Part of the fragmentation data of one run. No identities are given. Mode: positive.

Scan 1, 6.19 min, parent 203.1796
mass/charge  I
64.0510  12
67.0548  5
69.0704  5
81.0704  19
84.9602  14
91.0546  7
93.0704  15
95.0860  53
105.0703  22
107.0858  33
109.1015  39
119.0858  23
121.1015  16
123.1170  8
133.1013  26
145.1009  4
147.1168  47
148.1201  4
159.1168  4
161.1326  19
175.1482  11
203.1796  100

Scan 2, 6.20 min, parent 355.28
mass/charge  I
55.0550  20
57.0707  18
67.0548  64
69.0704  43
81.0704  100
83.0859  35
93.0702  36
95.0859  98
97.1016  26
107.0858  36
109.1014  62
121.1013  54
123.1172  30
133.1012  25
135.1167  26
147.1167  24
149.1325  27
163.1483  20
175.1481  19
245.2269  21
263.2378  17
308.8997  21

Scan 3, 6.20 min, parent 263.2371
mass/charge  I
55.0549  12
57.0706  19
67.0548  62
69.0705  21
79.0548  15
81.0704  90
83.0860  19
93.0703  24
95.0859  100
105.0703  11
107.0858  20
109.1015  60
119.0858  14
121.1013  23
123.1169  26
133.1013  20
135.1169  17
147.1168  17
149.1325  12
161.1324  16
245.2263  23
263.2370  22

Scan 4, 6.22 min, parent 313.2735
mass/charge  I
55.0549  11
57.0342  26
57.0706  100
67.0548  16
69.0704  19
71.0861  72
81.0704  26
83.0860  22
85.1016  46
89.0599  5
95.0859  38
97.1015  14
103.0758  3
109.1015  18
113.9638  14
121.1014  5
123.1170  6
147.1172  3
159.1164  4
218.8685  8
257.2449  3
313.2760  12

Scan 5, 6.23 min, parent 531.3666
mass/charge  I
93.0701  3
95.0862  4
107.0859  3
109.1015  3
125.0574  4
126.0656  8
137.0589  3
193.1194  8
194.1284  14
245.1509  3
263.1620  54
264.1644  3
331.2242  71
332.2270  7
333.1167  3
399.2873  100
400.2899  16
415.2817  10
471.3044  4
481.3241  3
499.3386  13
531.3665  29

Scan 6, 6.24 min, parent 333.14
mass/charge  I
131.0002  32
140.9845  21
143.0002  19
155.0002  24
157.0158  21
167.0002  23
169.0159  33
170.9948  20
174.9900  75
177.0204  29
181.0158  19
183.0310  20
185.0107  52
189.0056  100
191.0361  22
197.0103  16
199.0264  25
201.0052  20
203.0211  33
209.0103  19
215.0205  19
223.0256  14

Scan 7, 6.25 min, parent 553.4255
mass/charge  I
55.0549  33
67.0549  63
69.0704  47
81.0703  88
93.0703  43
95.0859  100
105.0702  33
107.0856  49
109.1013  63
119.0857  51
121.1011  38
131.0850  36
133.1013  55
135.1171  40
145.1011  67
157.1010  46
159.1165  51
171.1165  56
173.1331  39
183.1162  34
185.1324  48
199.1478  41

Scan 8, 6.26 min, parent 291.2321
mass/charge  I
55.0550  13
67.0549  30
69.0705  20
79.0548  47
81.0705  48
83.0861  15
91.0549  13
93.0704  100
95.0860  40
105.0704  13
107.0859  79
109.1014  22
119.0858  17
121.1014  67
133.1014  20
135.1169  76
145.1015  9
147.1168  15
149.1327  46
161.1324  13
163.1485  12
291.2318  8

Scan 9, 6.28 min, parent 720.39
mass/charge  I
64.0497  6
389.1053  7
515.3194  100
516.3228  38
517.3267  3
720.3862  61

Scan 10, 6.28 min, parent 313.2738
mass/charge  I
55.0550  10
57.0342  29
57.0706  100
58.0739  2
67.0549  13
69.0705  17
71.0861  70
81.0704  22
83.0861  19
85.1016  46
89.0602  6
95.0859  38
97.1016  10
103.0758  6
109.1014  20
117.0913  2
123.1168  7
159.1170  2
218.8677  5
257.2476  3
308.8999  3
313.2741  13

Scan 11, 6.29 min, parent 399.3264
mass/charge  I
69.0705  24
81.0704  51
93.0704  28
95.0859  100
107.0858  47
109.1014  53
119.0857  30
121.1013  57
123.1170  29
133.1012  33
135.1168  55
147.1170  36
149.1326  45
159.1169  28
161.1325  29
163.1480  20
177.1274  36
191.1794  65
203.1793  22
296.2948  20
381.3148  32
399.3281  24

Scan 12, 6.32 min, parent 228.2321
mass/charge  I
55.0548  2
57.0705  8
67.0548  3
69.0704  2
71.0860  3
74.0607  4
81.0703  2
83.0858  2
85.1015  2
88.0761  17
95.0859  4
102.0916  10
109.1012  4
116.1071  4
121.1011  1
130.1224  1
133.1014  1
145.1012  1
159.1169  3
171.1164  1
173.1314  3
228.2320  100

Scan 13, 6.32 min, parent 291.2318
mass/charge  I
55.0548  18
67.0548  39
69.0704  25
79.0546  55
81.0703  68
83.0860  21
91.0544  16
93.0702  100
95.0859  57
97.1014  14
105.0701  18
107.0858  79
109.1014  29
119.0857  21
121.1012  78
123.1171  10
133.1009  25
135.1167  87
147.1167  19
149.1324  49
161.1324  15
163.1481  15

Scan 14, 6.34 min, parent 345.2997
mass/charge  I
55.0548  13
57.0340  5
57.0706  100
60.0448  3
67.0548  24
69.0704  21
71.0861  89
81.0703  37
83.0861  25
85.1015  47
93.0700  5
95.0858  64
97.1014  22
107.0857  9
109.1014  31
111.1168  5
119.0857  2
121.1009  5
123.1166  11
140.8737  2
145.1004  3
327.2923  4

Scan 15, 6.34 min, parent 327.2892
mass/charge  I
55.0549  9
57.0342  26
57.0705  100
58.0738  3
67.0548  14
69.0704  15
71.0861  69
81.0703  23
83.0859  16
85.1016  43
89.0601  8
93.0368  3
93.0702  4
95.0858  35
97.1014  12
103.0755  5
109.1012  17
123.1169  5
271.2624  3
327.2888  12

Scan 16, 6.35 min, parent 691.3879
mass/charge  I
347.0954  4
529.3349  82
530.3388  10
691.3877  100

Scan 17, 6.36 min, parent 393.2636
mass/charge  I
57.0342  41
67.0548  38
79.0547  36
81.0704  49
91.0545  34
93.0703  62
95.0859  45
105.0702  50
107.0858  48
117.0548  100
119.0857  75
121.1014  41
131.0856  29
133.1012  90
135.1168  48
145.1010  41
147.1167  85
149.1324  28
159.1167  40
161.1324  53
171.1167  24
259.2054  99

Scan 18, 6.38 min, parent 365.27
mass/charge  I
55.0549  28
67.0547  49
69.0704  34
79.0546  66
81.0703  98
83.0859  25
91.0545  29
93.0701  100
95.0858  68
105.0700  27
107.0856  79
109.1012  38
119.0856  35
121.1011  69
131.0851  16
133.1013  35
135.1166  59
145.1009  18
147.1163  28
149.1321  20
157.1007  17
161.1317  16

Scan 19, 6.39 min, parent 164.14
mass/charge  I
72.9376  14
81.0703  1
90.9480  6
93.0702  1
95.0495  2
99.9482  1
100.0248  1
107.0857  2
113.9638  54
114.9659  1
115.9430  1
131.9741  13
135.1040  2
164.1431  100

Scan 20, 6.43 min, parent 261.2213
mass/charge  I
67.0548  50
69.0705  31
79.0547  54
81.0703  69
93.0703  100
95.0859  66
107.0858  81
109.1014  32
119.0857  35
121.1013  88
133.1012  32
135.1168  82
145.1011  34
147.1168  34
149.1324  55
159.1169  28
161.1324  49
163.1480  39
173.1324  24
175.1481  36
243.2106  51
261.2210  62

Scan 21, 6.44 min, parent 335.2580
mass/charge  I
55.0549  14
57.0342  34
67.0548  73
69.0705  24
79.0547  30
81.0704  100
83.0859  13
91.0546  14
93.0703  46
95.0859  83
105.0701  19
107.0858  40
109.1013  50
119.0858  18
121.1013  40
123.1171  21
133.1012  16
135.1167  36
147.1166  13
149.1325  22
261.2209  14
335.2605  14

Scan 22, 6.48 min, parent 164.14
mass/charge  I
72.9376  14
81.0703  1
89.9403  1
90.9480  6
93.0702  2
95.0494  2
99.9481  1
107.0856  2
113.9638  51
115.9431  1
119.0856  1
121.1012  1
131.9742  14
135.1043  1
140.9845  1
164.1432  100

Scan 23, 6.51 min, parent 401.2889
mass/charge  I
55.0548  10
57.0705  100
67.0548  21
69.0340  20
69.0704  23
71.0496  5
71.0861  86
81.0339  23
81.0703  40
83.0859  31
85.0288  19
85.1016  50
95.0858  62
97.0287  12
97.1015  16
99.0443  8
109.0284  12
109.1013  30
123.1170  14
127.0390  12
283.2627  16
329.1547  7

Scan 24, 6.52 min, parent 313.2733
mass/charge  I
55.0548  10
57.0342  31
57.0705  100
67.0548  13
69.0704  16
71.0861  67
81.0703  23
83.0859  19
85.1016  44
89.0600  6
93.0702  3
95.0858  36
97.1015  9
103.0756  5
109.1013  15
123.1167  6
152.9858  2
168.9799  5
210.9915  2
218.8688  3
257.2475  3
313.2741  12

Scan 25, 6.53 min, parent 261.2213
mass/charge  I
67.0548  48
69.0705  19
79.0547  50
81.0704  70
91.0546  20
93.0703  100
95.0859  67
105.0702  23
107.0858  85
109.1014  34
119.0857  24
121.1013  86
131.0855  23
133.1011  27
135.1168  75
145.1011  25
147.1167  25
149.1324  58
161.1325  25
163.1480  47
243.2106  53
261.2211  61

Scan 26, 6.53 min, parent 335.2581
mass/charge  I
57.0342  30
67.0548  70
69.0705  24
79.0547  30
81.0704  100
83.0860  15
93.0703  44
95.0859  97
105.0701  19
107.0858  39
109.1014  53
119.0857  21
121.1013  37
123.1169  23
131.0854  15
133.1013  20
135.1169  42
147.1165  17
149.1325  29
161.1325  17
261.2213  24
335.2579  25

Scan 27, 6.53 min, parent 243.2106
mass/charge  I
67.0548  13
81.0704  18
91.0545  11
93.0702  9
95.0858  21
105.0701  12
107.0858  11
109.1014  20
119.0856  17
121.1012  22
131.0854  23
133.1012  23
135.1168  17
145.1010  28
147.1167  31
149.1322  11
159.1166  25
161.1323  41
173.1323  34
187.1479  26
201.1635  11
243.2106  100

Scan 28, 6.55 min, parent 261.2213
mass/charge  I
67.0548  51
69.0705  22
79.0547  55
81.0704  76
91.0546  23
93.0703  100
95.0859  68
105.0702  21
107.0858  80
109.1014  35
119.0857  25
121.1013  86
131.0855  20
133.1012  26
135.1168  62
145.1012  23
147.1167  23
149.1324  54
161.1325  23
163.1481  36
243.2107  38
261.2211  44

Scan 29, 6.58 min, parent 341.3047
mass/charge  I
55.0550  17
57.0342  24
57.0706  100
67.0548  20
69.0704  39
71.0861  78
81.0703  38
83.0860  39
85.1016  47
95.0859  54
97.1015  31
105.0702  8
107.0858  12
109.1014  27
111.1170  11
119.0859  8
121.1013  9
123.1171  11
133.1013  8
147.1165  6
161.1326  9
218.8685  7

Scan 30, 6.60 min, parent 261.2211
mass/charge  I
67.0549  52
79.0547  54
81.0704  69
93.0703  100
95.0859  61
105.0702  31
107.0859  84
109.1015  32
119.0857  34
121.1014  74
131.0857  41
133.1013  35
135.1169  66
145.1012  46
147.1169  34
149.1325  48
159.1169  34
161.1324  32
163.1482  36
173.1326  35
243.2107  87
261.2213  65

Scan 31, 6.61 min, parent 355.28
mass/charge  I
57.0707  19
67.0548  59
69.0705  44
81.0704  100
83.0860  33
93.0704  36
95.0859  97
97.1016  32
107.0857  33
109.1014  68
121.1014  43
123.1169  45
133.1012  24
135.1169  33
147.1166  21
149.1324  29
161.1328  22
163.1483  24
245.2264  24
263.2367  26
308.9002  21
355.2820  22

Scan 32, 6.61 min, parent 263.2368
mass/charge  I
57.0706  15
67.0548  60
69.0705  19
79.0547  15
81.0704  100
83.0859  19
93.0703  23
95.0859  97
97.1016  12
107.0858  22
109.1014  61
119.0857  16
121.1013  26
123.1169  26
133.1012  24
135.1168  15
147.1167  17
149.1324  12
161.1324  17
163.1481  12
245.2263  22
263.2367  23

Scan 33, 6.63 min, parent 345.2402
mass/charge  I
95.0858  21
109.9136  14
155.8132  13
345.2381  100

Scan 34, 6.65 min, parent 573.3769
mass/charge  I
64.0107  18
64.0144  54
93.0313  8
109.0629  16
160.0854  20
235.1300  9
245.1502  9
261.1468  7
305.1724  100
313.2139  27
329.2080  7
343.2238  18
373.2361  60
387.2518  7
395.2549  7
413.2671  8
441.2589  23
463.3171  9
473.2855  8
481.3299  38
513.3527  20
541.3468  23

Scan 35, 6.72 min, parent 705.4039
mass/charge  I
185.0416  2
347.0956  6
543.3506  90
544.3536  12
705.4031  100

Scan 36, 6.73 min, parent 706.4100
mass/charge  I
185.0425  2
347.0953  7
543.3507  100
544.3540  56
545.3564  4
706.4066  70

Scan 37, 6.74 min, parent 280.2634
mass/charge  I
55.0550  18
57.0706  16
67.0548  69
69.0705  41
81.0704  95
83.0860  37
93.0703  16
95.0859  100
97.1015  24
107.0858  16
109.1014  51
114.0915  11
121.1014  18
123.1170  23
133.1013  17
135.1168  14
137.1325  12
147.1167  15
149.1324  11
161.1326  12
245.2262  20
263.2367  15

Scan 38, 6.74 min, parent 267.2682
mass/charge  I
55.0550  20
57.0706  100
58.0739  2
67.0548  35
69.0705  28
71.0861  68
73.0475  3
79.0547  2
81.0704  46
83.0860  22
85.0653  4
85.1017  29
91.0579  3
95.0859  66
96.0895  3
97.1016  18
109.1014  21
111.1174  3
123.1169  7
194.0101  3
220.8849  2

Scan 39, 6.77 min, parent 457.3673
mass/charge  I
69.0705  9
81.0704  16
93.0701  9
95.0859  31
107.0858  20
109.1014  36
119.0858  12
121.1014  28
123.1169  23
133.1012  17
135.1169  14
145.1011  31
147.1168  12
159.1169  10
161.1323  10
177.1636  20
187.1480  35
205.1585  14
243.1742  27
251.1640  100
261.1848  31
279.1952  12

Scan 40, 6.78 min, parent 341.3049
mass/charge  I
55.0549  12
57.0342  31
57.0706  100
67.0548  16
69.0705  17
71.0861  81
81.0704  28
83.0860  22
85.1016  49
89.0601  4
93.0702  5
95.0859  39
97.1015  13
103.0758  4
107.0857  5
109.1014  20
111.1171  5
119.0856  4
121.1012  6
123.1168  8
135.1167  4
341.3050  9

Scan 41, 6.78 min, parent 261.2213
mass/charge  I
67.0548  42
69.0705  14
79.0547  52
81.0703  51
91.0546  18
93.0702  100
95.0858  47
105.0701  20
107.0857  77
109.1013  20
119.0855  20
121.1012  62
131.0855  22
133.1012  18
135.1167  47
145.1010  21
149.1323  31
159.1167  16
161.1324  15
163.1479  19
243.2103  23
261.2209  39

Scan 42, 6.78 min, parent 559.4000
mass/charge  I
499.3757  100
500.3789  18
559.3969  33

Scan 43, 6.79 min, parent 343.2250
mass/charge  I
55.0548  28
57.0341  29
57.0705  100
58.0738  23
65.9094  28
67.0547  41
69.0703  41
71.0860  53
81.0703  59
83.0858  38
85.1015  28
93.0701  40
95.0493  34
95.0858  80
105.0700  36
107.0856  49
109.1014  43
121.1012  37
135.1164  28
147.1167  28
240.2319  57
343.2235  32

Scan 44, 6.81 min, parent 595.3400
mass/charge  I
114.0919  4
480.2168  22
481.2234  5
494.2345  6
495.2408  33
496.2472  21
497.2506  3
511.2720  69
512.2757  10
513.2529  9
529.2827  100
530.2858  17
531.2981  42
532.3014  9
571.3267  4

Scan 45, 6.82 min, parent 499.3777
mass/charge  I
67.0548  5
69.0705  9
79.0548  4
81.0704  14
93.0704  10
95.0861  13
105.0702  7
107.0861  10
109.1016  11
119.0858  7
121.1014  10
123.1173  5
133.1009  7
135.1170  10
145.1012  6
147.1169  7
159.1174  5
161.1330  4
173.1330  6
201.1648  4
481.3664  4
499.3772  100

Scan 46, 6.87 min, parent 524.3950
mass/charge  I
55.0549  35
67.0549  59
69.0705  52
79.0547  47
81.0703  100
83.0858  20
91.0546  46
93.0702  98
95.0492  28
95.0860  65
105.0703  61
107.0857  75
109.1015  64
119.0855  44
121.1012  38
131.0856  22
133.1008  36
135.1164  27
145.1010  33
147.1167  21
159.1165  24
161.1324  11

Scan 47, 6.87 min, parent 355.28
mass/charge  I
55.0549  21
57.0705  25
67.0548  50
69.0705  42
81.0703  94
83.0860  37
93.0702  31
95.0858  100
97.1016  28
107.0857  40
109.1013  57
119.0857  23
121.1013  44
123.1169  33
133.1013  24
135.1167  24
147.1169  25
149.1323  22
161.1323  30
245.2267  17
308.8995  32
355.2812  96

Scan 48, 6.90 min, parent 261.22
mass/charge  I
67.0548  30
79.0547  26
81.0704  48
93.0703  54
95.0859  46
107.0858  44
109.1014  28
119.0856  24
121.1013  55
131.0856  28
133.1012  29
135.1168  56
145.1011  35
147.1168  33
149.1324  33
159.1167  32
161.1324  31
163.1479  28
173.1325  30
187.1480  24
243.2106  100
261.2212  64

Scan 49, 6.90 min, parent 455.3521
mass/charge  I
81.0703  11
95.0860  13
107.0858  11
109.1016  10
119.0857  16
121.1017  10
133.1014  14
135.1168  19
147.1166  11
163.1480  10
189.1638  64
205.1586  9
207.1744  90
208.1775  11
215.1432  22
229.1588  100
230.1631  11
231.1742  14
233.1537  46
247.1690  39
437.3421  29
455.3507  8

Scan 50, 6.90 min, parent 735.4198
mass/charge  I
181.0713  5
237.0845  3
253.0798  5
314.1853  2
370.1977  3
371.2066  3
385.2221  2
400.2086  2
441.2361  13
442.2415  2
457.2314  100
458.2346  11
471.2092  3
472.2177  3
499.2399  4
513.2552  4
514.2657  6
678.3474  3
679.3570  10
735.4193  41

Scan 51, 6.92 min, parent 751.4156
mass/charge  I
122.0583  6
153.0399  6
167.0556  10
181.0713  10
223.0703  10
239.0646  16
253.0808  8
399.1909  20
415.1884  10
441.2376  26
457.2338  100
458.2026  9
485.2288  12
500.2500  22
633.3128  7
634.3203  8
661.3500  11
675.3641  31
676.3702  22
703.3939  44
704.3957  10
718.4185  14

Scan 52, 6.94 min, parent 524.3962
mass/charge  I
55.0549  32
64.0152  40
64.0190  35
67.0549  56
69.0706  47
79.0547  40
81.0705  87
91.0549  32
93.0704  100
95.0498  20
95.0860  67
105.0702  54
107.0858  80
109.1014  60
119.0857  51
121.1015  28
131.0856  21
133.1015  34
135.1170  24
145.1014  21
147.1171  23
159.1167  20

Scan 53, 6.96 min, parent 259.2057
mass/charge  I
69.0705  26
71.0497  21
81.0703  14
85.0652  25
95.0859  18
105.0702  15
107.0859  17
109.1014  16
119.0857  35
123.1169  23
133.1013  26
145.1011  26
147.1167  16
159.1167  32
161.1322  23
171.1167  14
175.1481  100
185.1324  19
201.1637  32
203.1428  12
241.1950  13
259.2056  40

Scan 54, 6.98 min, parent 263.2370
mass/charge  I
57.0705  13
67.0548  70
69.0704  21
79.0547  14
81.0703  100
83.0859  19
93.0702  24
95.0858  91
97.1015  10
107.0857  18
109.1013  55
119.0856  13
121.1012  23
123.1169  24
133.1011  19
135.1167  13
147.1166  13
149.1323  10
161.1324  14
163.1480  11
245.2263  17
263.2366  18

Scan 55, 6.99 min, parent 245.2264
mass/charge  I
67.0548  35
69.0704  26
79.0547  24
81.0703  53
91.0545  28
93.0702  47
95.0858  69
105.0701  28
107.0857  39
109.1013  28
119.0856  43
121.1012  69
123.1169  16
133.1011  81
135.1166  34
147.1167  58
149.1323  30
161.1323  90
163.1479  43
175.1479  55
189.1633  19
245.2261  100

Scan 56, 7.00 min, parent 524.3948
mass/charge  I
55.0549  37
63.9804  66
67.0547  51
69.0703  67
79.0545  40
81.0702  100
83.0858  21
91.0545  43
93.0701  96
95.0494  19
95.0858  78
105.0699  67
107.0855  79
109.1013  65
119.0856  45
121.1011  33
131.0855  29
133.1007  29
135.1167  24
145.1009  26
147.1163  28
159.1165  18

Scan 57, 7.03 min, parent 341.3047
mass/charge  I
55.0549  10
57.0342  25
57.0706  100
67.0548  15
69.0704  16
71.0861  75
81.0703  25
83.0860  16
85.1016  46
89.0601  6
93.0701  4
95.0859  35
97.1014  14
103.0756  4
107.0856  3
109.1014  15
111.1170  3
121.1013  4
123.1170  7
135.1165  4
187.1480  3
341.3041  7

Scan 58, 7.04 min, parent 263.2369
mass/charge  I
55.0549  12
57.0705  14
67.0548  66
69.0705  24
79.0547  14
81.0703  100
83.0860  20
93.0702  29
95.0859  94
107.0857  21
109.1013  57
119.0856  14
121.1013  21
123.1168  27
133.1012  22
135.1168  15
147.1166  18
149.1324  14
161.1324  17
175.1484  13
245.2261  18
263.2367  20

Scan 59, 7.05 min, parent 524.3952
mass/charge  I
55.0549  35
63.9828  19
63.9866  29
67.0548  47
69.0705  56
79.0548  38
81.0703  100
91.0546  39
93.0702  68
95.0494  18
95.0858  66
105.0702  56
107.0857  68
109.1014  38
119.0856  46
121.1012  32
131.0853  25
133.1012  31
135.1167  20
145.1013  21
147.1167  20
159.1167  18

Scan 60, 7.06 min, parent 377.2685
mass/charge  I
55.0549  20
67.0548  74
69.0704  27
79.0547  59
81.0703  98
89.0601  30
91.0546  26
93.0702  100
95.0858  78
105.0701  28
107.0857  66
109.1014  38
119.0856  31
121.1013  69
131.0855  29
133.1011  32
135.1168  60
145.1009  23
147.1167  22
149.1323  39
159.1167  21
261.2209  29

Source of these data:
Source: Euphorbiaceae
Instrument: Q-Exactive Plus
Preparation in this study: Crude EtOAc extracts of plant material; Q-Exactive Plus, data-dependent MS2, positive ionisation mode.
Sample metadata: setting: New Caledonia; material: plant crude extract; extract: ethyl acetate; method: Q-Exactive Plus, ddMS2, positive mode
Dataset: New Caledonian Euphorbiaceae part1
Keywords: euphorbiaceae, new-caledonia
Accession: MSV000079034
